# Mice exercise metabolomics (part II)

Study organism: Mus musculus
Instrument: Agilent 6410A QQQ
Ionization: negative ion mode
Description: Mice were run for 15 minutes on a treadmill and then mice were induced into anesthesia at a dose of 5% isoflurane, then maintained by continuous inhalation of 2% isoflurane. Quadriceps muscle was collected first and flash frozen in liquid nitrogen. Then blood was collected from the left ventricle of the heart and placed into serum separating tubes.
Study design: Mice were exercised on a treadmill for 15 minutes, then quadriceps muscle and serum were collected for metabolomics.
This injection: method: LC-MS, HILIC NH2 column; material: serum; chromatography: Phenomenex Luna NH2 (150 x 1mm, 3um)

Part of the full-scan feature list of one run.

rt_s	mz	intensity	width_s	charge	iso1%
1822	380.982	8.1e2	24	-	-
1822	705.998	8.1e2	26	-	-
1823	235.184	1.2e3	15	-	-
1823	129.097	9.6e2	8	-	-
1824	274.057	1.6e3	100	-	-
1824	174.960	1.2e3	16	-	-
1824	806.991	9.1e2	67	-	-
1824	257.824	8.6e2	52	-	-
1824	418.079	8.5e2	31	-	-
1824	133.000	8.4e2	12	-	-
1825	235.189	1.1e3	12	-	-
1825	241.222	9.4e2	9	-	-
1826	312.913	2.3e3	52	-	-
1826	263.059	1.6e3	21	-	-
1826	136.895	1.0e3	56	-	-
1827	234.927	2.3e3	42	-	-
1827	316.069	9.3e2	91	-	-
1827	214.917	8.8e2	14	-	-
1828	258.926	3.2e3	80	-	-
1830	197.813	1.8e3	35	-	-
1831	162.842	9.5e2	9	-	-
1831	234.005	8.2e2	10	-	-
1832	59.018	1.3e3	80	-	-
1832	214.920	1.1e3	35	-	-
1833	329.099	1.2e3	10	-	-
1833	327.024	8.4e2	16	-	-
1833	271.161	8.3e2	58	-	-
1836	292.896	1.5e3	80	-	-
1836	130.997	9.0e2	58	-	-
1836	253.016	8.6e2	16	-	-
1836	330.089	8.4e2	7	-	-
1837	234.925	1.9e3	10	-	-
1837	121.033	1.0e3	25	-	-
1837	241.221	8.7e2	9	-	-
1839	171.143	2.1e3	45	-	-
1839	174.958	1.4e3	23	-	-
1839	199.807	1.0e3	18	-	-
1839	234.010	1.0e3	20	-	-
1839	180.995	9.4e2	17	-	-
1840	173.960	9.2e2	14	-	-
1840	330.979	8.5e2	33	-	-
1841	197.810	2.0e3	9	-	-
1841	265.151	1.2e3	17	-	-
1842	271.090	1.0e3	11	-	-
1842	341.039	8.1e2	13	-	-
1843	263.062	1.5e3	26	-	-
1843	136.938	1.3e3	16	-	-
1845	199.174	1.2e3	24	-	-
1846	234.927	1.9e3	100	-	-
1847	248.048	2.1e3	52	-	-
1847	257.927	1.0e3	16	-	-
1847	250.045	9.3e2	14	-	-
1848	195.815	1.6e3	41	-	-
1848	230.991	9.1e2	15	-	-
1849	208.076	2.9e3	82	-	-
1849	234.925	2.0e3	14	-	-
1849	329.097	1.2e3	31	-	-
1849	225.083	8.8e2	65	-	-
1849	330.084	8.3e2	28	-	-
1850	196.910	1.2e3	5	-	-
1850	337.901	9.4e2	8	-	-
1850	284.273	9.4e2	30	-	-
1850	211.936	8.0e2	23	-	-
1851	199.176	1.5e3	25	-	-
1852	248.050	1.9e3	19	-	-
1852	275.111	9.0e2	7	-	-
1852	214.921	8.7e2	16	-	-
1853	193.058	2.4e3	81	-	-
1853	177.043	1.3e3	10	-	-
1853	121.033	1.0e3	13	-	-
1853	195.038	8.9e2	29	-	-
1854	312.911	2.4e3	26	-	-
1855	287.917	1.5e3	74	-	-
1855	257.932	9.4e2	17	-	-
1856	199.810	1.2e3	43	-	-
1857	271.090	9.2e2	12	-	-
1858	193.061	2.3e3	14	-	-
1858	327.023	9.0e2	16	-	-
1859	263.058	1.5e3	17	-	-
1859	256.240	1.4e3	12	-	-
1859	286.110	8.1e2	10	-	-
1859	255.826	8.0e2	10	-	-
1860	265.153	1.1e3	8	-	-
1861	326.036	1.1e3	12	-	-
1861	174.962	1.1e3	11	-	-
1861	121.037	9.3e2	14	-	-
1862	233.002	1.3e3	11	-	-
1862	250.984	8.6e2	49	-	-
1864	330.923	1.6e3	48	-	-
1864	230.992	1.0e3	66	-	-
1864	234.008	8.9e2	28	-	-
1864	241.223	8.7e2	36	-	-
1865	339.039	1.8e3	96	-	-
1865	177.049	1.3e3	19	-	-
1866	211.070	9.3e2	25	-	-
1867	253.026	8.0e2	6	-	-
1868	275.112	8.4e2	9	-	-
1869	115.082	1.8e3	25	-	-
1869	180.997	8.2e2	19	-	-
1870	327.025	8.9e2	5	-	-
1871	134.900	2.2e3	21	-	-
1871	271.092	1.2e3	9	-	-
1871	329.099	1.0e3	23	-	-
1871	214.917	9.3e2	19	-	-
1872	330.925	1.4e3	8	-	-
1872	160.846	9.5e2	74	-	-
1873	325.025	2.1e3	72	-	-
1873	115.079	1.5e3	7	-	-
1873	209.071	1.3e3	15	-	-
1876	209.938	1.4e3	13	-	-
1876	257.927	9.9e2	32	-	-
1877	265.152	9.9e2	19	-	-
1877	271.163	9.1e2	58	-	-
1881	256.239	1.7e3	23	-	-
1882	134.897	2.2e3	97	-	-
1882	115.081	1.6e3	7	-	-
1882	356.997	8.6e2	86	-	-
1883	258.925	2.9e3	98	-	-
1883	330.084	9.8e2	23	-	-
1884	327.022	1.0e3	34	-	-
1885	208.075	2.8e3	20	-	-
1885	694.961	8.5e2	89	-	-
1885	255.827	8.1e2	98	-	-
1886	365.037	8.3e2	21	-	-
1887	312.912	2.3e3	24	-	-
1887	330.925	1.8e3	11	-	-
1887	209.941	1.4e3	8	-	-
1887	234.009	8.7e2	8	-	-
1888	330.981	8.6e2	13	-	-
1888	214.921	8.4e2	9	-	-
1888	130.999	8.2e2	10	-	-
1890	136.939	1.3e3	41	-	-
1891	199.174	1.2e3	49	-	-
1891	341.036	9.1e2	15	-	-
1892	209.937	1.4e3	6	-	-
1892	235.183	1.1e3	6	-	-
1892	265.149	8.8e2	5	-	-
1893	193.058	2.9e3	70	-	-
1894	208.073	2.4e3	10	-	-
1894	644.959	8.4e2	26	-	-
1895	330.088	1.0e3	45	-	-
1896	325.021	2.1e3	14	-	-
1896	121.031	9.6e2	13	-	-
1897	265.152	9.2e2	29	-	-
1898	171.142	2.4e3	105	-	-
1898	197.811	1.9e3	28	-	-
1898	263.061	1.7e3	14	-	-
1898	199.807	9.3e2	10	-	-
1899	256.240	1.8e3	49	-	-
1899	329.100	1.0e3	11	-	-
1899	250.985	9.7e2	27	-	-
1899	190.018	9.1e2	53	-	-
1900	227.205	1.5e3	174	-	-
1900	209.072	1.5e3	23	-	-
1900	330.925	1.5e3	8	-	-
1901	345.093	1.3e3	114	-	-
1901	174.959	1.3e3	42	-	-
1902	194.909	2.3e3	95	-	-
1902	235.184	1.7e3	63	-	-
1902	234.007	9.8e2	50	-	-
1903	195.037	1.1e3	35	-	-
1903	253.017	8.3e2	10	-	-
1904	160.847	8.5e2	29	-	-
1905	329.096	1.2e3	74	-	-
1905	284.271	9.5e2	86	-	-
1905	214.919	9.0e2	17	-	-
1906	233.000	1.3e3	7	-	-
1908	271.086	1.3e3	12	-	-
1909	129.096	1.0e3	45	-	-
1909	262.070	8.5e2	36	-	-
1909	280.986	8.3e2	18	-	-
1909	289.910	8.1e2	17	-	-
1910	326.028	9.3e2	17	-	-
1911	209.939	1.6e3	18	-	-
1911	227.207	1.3e3	13	-	-
1911	364.890	1.0e3	14	-	-
1914	417.077	2.3e3	68	-	-
1914	199.809	1.0e3	24	-	-
1914	225.083	9.6e2	25	-	-
1918	197.814	1.7e3	12	-	-
1918	274.056	1.7e3	35	-	-
1919	174.959	9.8e2	7	-	-
1920	263.057	1.6e3	20	-	-
1920	209.071	1.3e3	21	-	-
1921	235.188	1.3e3	17	-	-
1921	330.980	8.3e2	19	-	-
1922	197.811	2.2e3	66	-	-
1922	129.096	1.1e3	5	-	-
1922	330.082	9.6e2	11	-	-
1922	241.220	8.5e2	23	-	-
1922	418.080	8.1e2	45	-	-
1924	130.996	1.3e3	13	-	-
1925	143.111	2.1e3	55	-	-
1925	177.044	1.4e3	67	-	-
1926	214.916	9.6e2	30	-	-
1927	129.095	1.2e3	45	-	-
1927	160.842	9.7e2	6	-	-
1927	253.018	9.3e2	9	-	-
1928	180.994	9.9e2	93	-	-
1928	364.893	9.3e2	23	-	-
1929	199.805	9.2e2	7	-	-
1931	339.038	1.7e3	95	-	-
1931	271.090	1.0e3	34	-	-
1932	225.080	9.7e2	28	-	-
1933	233.927	1.8e3	57	-	-
1933	326.033	1.2e3	75	-	-
1934	312.911	2.1e3	96	-	-
1934	195.040	8.9e2	19	-	-
1935	174.959	1.2e3	63	-	-
1935	130.994	1.0e3	22	-	-
1935	211.065	9.7e2	16	-	-
1936	271.086	1.3e3	15	-	-
1936	365.032	8.8e2	33	-	-
1937	263.058	2.0e3	11	-	-
1937	292.894	9.8e2	73	-	-
1937	327.019	8.6e2	5	-	-
1939	196.906	1.1e3	59	-	-
1939	275.110	9.2e2	58	-	-
1940	199.809	1.1e3	24	-	-
1940	173.961	1.0e3	96	-	-
1940	241.218	8.9e2	11	-	-
1942	274.055	1.8e3	28	-	-
1942	234.928	1.6e3	12	-	-
1942	649.076	1.0e3	61	-	-
1942	262.065	8.7e2	33	-	-
1942	284.274	8.2e2	10	-	-
1943	257.929	9.8e2	64	-	-
1944	211.068	9.2e2	58	-	-
1944	230.992	8.0e2	22	-	-
1945	250.046	1.0e3	9	-	-
1946	327.022	1.1e3	25	-	-
1946	276.052	8.8e2	17	-	-
1947	199.172	1.5e3	44	-	-
1947	287.914	1.4e3	35	-	-
1948	208.074	2.8e3	66	-	-
1948	271.086	1.1e3	16	-	-
1950	234.925	1.6e3	14	-	-
1950	330.087	1.1e3	12	-	-
1951	326.032	1.2e3	36	-	-
1952	209.071	1.5e3	73	-	-
1953	195.038	9.5e2	29	-	-
1953	230.989	8.9e2	25	-	-
1954	195.814	1.9e3	41	-	-
1955	136.940	1.4e3	53	-	-
1955	272.885	1.0e3	19	-	-
1956	265.152	1.0e3	32	-	-
1956	275.106	9.8e2	16	-	-
1956	794.953	8.3e2	53	-	-
1957	263.061	1.7e3	9	-	-
1959	256.238	1.7e3	26	-	-
1959	177.044	1.7e3	12	-	-
1959	160.843	8.6e2	13	-	-
1960	285.050	9.1e2	10	-	-
1960	250.984	8.9e2	27	-	-
1960	288.071	8.6e2	15	-	-
1962	330.081	8.5e2	15	-	-
1963	211.065	9.7e2	5	-	-
1964	417.075	2.2e3	50	-	-
1964	171.141	2.0e3	6	-	-
1964	287.916	1.3e3	20	-	-
1964	271.160	1.0e3	25	-	-
1965	280.988	9.1e2	88	-	-
1965	225.082	8.6e2	15	-	-
1965	253.021	8.2e2	11	-	-
1966	356.998	8.5e2	47	-	-
1968	271.089	1.0e3	12	-	-
1969	347.093	8.9e2	26	-	-
1969	330.976	8.4e2	21	-	-
1969	190.018	8.3e2	25	-	-
1970	272.890	8.8e2	7	-	-
1970	173.964	8.2e2	7	-	-
1971	345.095	1.6e3	10	-	-
1971	225.085	9.9e2	7	-	-
1971	262.069	9.3e2	38	-	-
1971	332.921	8.3e2	49	-	-
1972	208.078	2.5e3	7	-	-
1972	325.027	1.7e3	13	-	-
1972	256.242	1.7e3	17	-	-
1972	287.918	1.1e3	5	-	-
1972	329.100	8.8e2	8	-	-
1973	330.087	1.0e3	41	-	-
1974	233.930	1.6e3	7	-	-
1974	336.905	1.4e3	6	-	-
1975	417.079	2.4e3	12	-	-
1975	194.910	1.9e3	53	-	-
1976	271.091	1.3e3	12	-	-
1976	173.960	9.8e2	18	-	-
1977	157.125	2.6e3	6	-	-
1977	234.924	1.5e3	7	-	-
1979	265.151	8.0e2	45	-	-
1980	177.045	1.5e3	38	-	-
1980	364.892	1.1e3	51	-	-
1980	314.909	1.0e3	50	-	-
1980	288.071	9.3e2	10	-	-
1980	331.107	8.5e2	22	-	-
1984	327.025	1.0e3	13	-	-
1984	310.910	8.0e2	16	-	-
1985	233.001	1.1e3	9	-	-
1985	329.095	1.0e3	13	-	-
1985	241.221	1.0e3	53	-	-
1985	276.053	8.9e2	25	-	-
1986	256.239	1.9e3	29	-	-
1986	284.273	8.5e2	36	-	-
1987	292.894	1.0e3	60	-	-
1987	275.113	8.1e2	12	-	-
1988	209.938	1.6e3	32	-	-
1988	129.095	1.1e3	67	-	-
1988	794.951	8.5e2	41	-	-
1989	208.077	2.0e3	7	-	-
1990	257.928	8.4e2	95	-	-
1990	195.037	8.4e2	6	-	-
1991	211.068	9.3e2	37	-	-
1991	130.998	8.9e2	11	-	-
1992	199.810	9.5e2	21	-	-
1993	334.150	9.8e2	14	-	-
1993	253.019	8.4e2	11	-	-
1994	339.037	1.8e3	24	-	-
1994	326.031	1.5e3	37	-	-
1994	275.108	8.4e2	22	-	-
1995	225.083	8.2e2	42	-	-
1996	136.893	9.3e2	5	-	-
1996	286.111	8.1e2	8	-	-
1999	262.064	9.8e2	14	-	-
1999	341.040	8.5e2	11	-	-
2000	174.958	1.0e3	13	-	-
2001	173.959	8.5e2	9	-	-
2001	214.915	8.4e2	15	-	-
2002	272.886	9.6e2	32	-	-
2002	195.037	9.0e2	11	-	-
2003	327.026	1.1e3	20	-	-
2004	276.058	8.1e2	7	-	-
2005	230.990	1.1e3	33	-	-
2005	314.908	8.8e2	23	-	-
2005	136.896	8.7e2	4	-	-
2007	258.924	3.1e3	87	-	-
2007	284.270	9.6e2	94	-	-
2007	234.004	9.6e2	22	-	-
2007	255.828	8.1e2	49	-	-
2009	336.901	1.7e3	76	-	-
2011	136.939	1.4e3	91	-	-
2013	250.983	1.1e3	13	-	-
2014	312.910	1.9e3	41	-	-
2014	232.995	1.2e3	7	-	-
2014	173.962	9.2e2	13	-	-
2015	160.846	8.9e2	71	-	-
2015	253.021	8.6e2	22	-	-
2016	271.161	9.7e2	20	-	-
2016	241.222	9.3e2	10	-	-
2016	649.074	8.0e2	68	-	-
2017	209.936	1.4e3	22	-	-
2017	174.960	1.1e3	6	-	-
2019	806.989	9.2e2	29	-	-
2020	199.807	1.1e3	46	-	-
2020	330.979	8.1e2	5	-	-
2021	339.034	1.7e3	14	-	-
2021	195.036	1.1e3	43	-	-
2021	136.893	8.8e2	31	-	-
2021	211.065	8.0e2	18	-	-
2022	272.887	9.0e2	5	-	-
2023	177.046	1.4e3	20	-	-
2023	230.992	8.6e2	19	-	-
2023	173.958	8.1e2	9	-	-
2024	263.055	1.6e3	9	-	-
2024	135.974	8.1e2	14	-	-
2026	233.927	1.7e3	77	-	-
2026	233.000	1.3e3	26	-	-
2026	211.068	9.3e2	22	-	-
2026	276.054	8.5e2	20	-	-
2027	214.919	9.5e2	77	-	-
2027	330.975	8.9e2	31	-	-
2028	275.111	8.5e2	15	-	-
2030	329.098	1.0e3	29	-	-
2030	314.913	8.9e2	9	-	-
2031	177.042	1.3e3	14	-	-
2031	287.915	1.2e3	95	-	-
2033	331.106	8.9e2	10	-	-
2034	209.937	1.5e3	23	-	-
2034	235.184	1.1e3	71	-	-
2034	250.984	9.0e2	20	-	-
2034	265.151	8.6e2	28	-	-
2034	271.162	8.4e2	28	-	-
2036	209.070	1.4e3	33	-	-
2036	336.903	1.2e3	24	-	-
2036	330.981	9.0e2	9	-	-
2036	130.997	8.4e2	19	-	-
2038	274.055	2.0e3	70	-	-
2038	331.098	9.3e2	8	-	-
2039	256.239	1.9e3	31	-	-
2039	332.919	9.6e2	77	-	-
2040	326.030	1.2e3	26	-	-
2040	272.886	1.1e3	25	-	-
2040	329.094	1.0e3	15	-	-
2041	180.994	9.9e2	62	-	-
2042	208.074	2.7e3	102	-	-
2042	275.106	9.3e2	38	-	-
2043	982.996	2.1e3	303	1	24
2043	225.082	9.4e2	34	-	-
2043	250.981	8.8e2	8	-	-
2044	177.046	1.3e3	15	-	-
2044	271.158	8.4e2	44	-	-
